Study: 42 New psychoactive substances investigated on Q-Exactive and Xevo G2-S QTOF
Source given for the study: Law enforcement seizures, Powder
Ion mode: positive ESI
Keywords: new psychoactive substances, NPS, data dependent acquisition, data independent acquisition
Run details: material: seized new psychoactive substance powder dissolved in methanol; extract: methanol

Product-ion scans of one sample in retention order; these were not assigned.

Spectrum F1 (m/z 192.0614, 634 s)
128.0194 999
146.0298 230
100.0248 159
129.0221 154
110.0090 116
130.0185 106
59.0500 96
151.0353 92
105.0036 74
86.9943 71

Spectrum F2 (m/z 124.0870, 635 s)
124.0871 999
122.0967 871
79.0186 173
88.0238 85
56.9661 62
106.0666 42
83.0615 33
70.0139 21
84.9610 18
83.0509 12

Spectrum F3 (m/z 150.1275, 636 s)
150.1278 999
128.0194 462
89.0603 413
100.0249 198
146.0299 135
105.0049 105
118.0354 90
86.9943 86
82.0153 53
134.0615 53

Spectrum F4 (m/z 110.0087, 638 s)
108.0815 999
69.0461 436
70.0663 302
84.0456 109

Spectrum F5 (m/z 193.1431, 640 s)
128.0194 999
146.0298 209
130.0168 206
129.0221 189
100.0248 173
110.0090 129
151.0353 111
59.0500 95
105.0037 83
86.9942 76

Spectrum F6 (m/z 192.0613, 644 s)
128.0193 999
146.0298 224
129.0222 154
100.0248 153
110.0103 124
151.0352 121
130.0184 118
59.0500 89
105.0037 75
86.9943 75

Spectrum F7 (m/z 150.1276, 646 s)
150.1277 999
128.0193 458
89.0602 439
100.0248 186
146.0317 119
105.0048 100
118.0352 81
148.1120 63
86.9943 58
110.0102 55

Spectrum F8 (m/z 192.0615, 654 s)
128.0194 999
146.0298 238
100.0249 164
129.0204 163
110.0090 122
151.0354 122
130.0168 120
59.0500 102
105.0037 76
86.9942 76

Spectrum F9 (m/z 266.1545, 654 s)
98.9846 999
196.1131 630
178.1028 437
90.9781 275
136.0560 225
179.0864 224
109.0462 139
59.0504 126
123.0253 52
158.9658 48

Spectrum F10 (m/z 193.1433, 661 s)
128.0194 999
146.0318 220
130.0186 209
129.0224 180
100.0249 163
110.0104 116
59.0500 109
151.0354 100
105.0037 82
86.9944 79

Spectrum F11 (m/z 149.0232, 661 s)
123.9646 999
128.0194 320
89.0603 272
64.9287 208
100.0249 131
146.0299 97
149.0237 85
146.9824 68
105.0048 68
124.9693 67

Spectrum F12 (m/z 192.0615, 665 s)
128.0194 999
100.0248 235
146.0298 223
129.0222 163
59.0500 122
105.0037 122
110.0104 121
86.9943 113
130.0185 110
151.0353 110
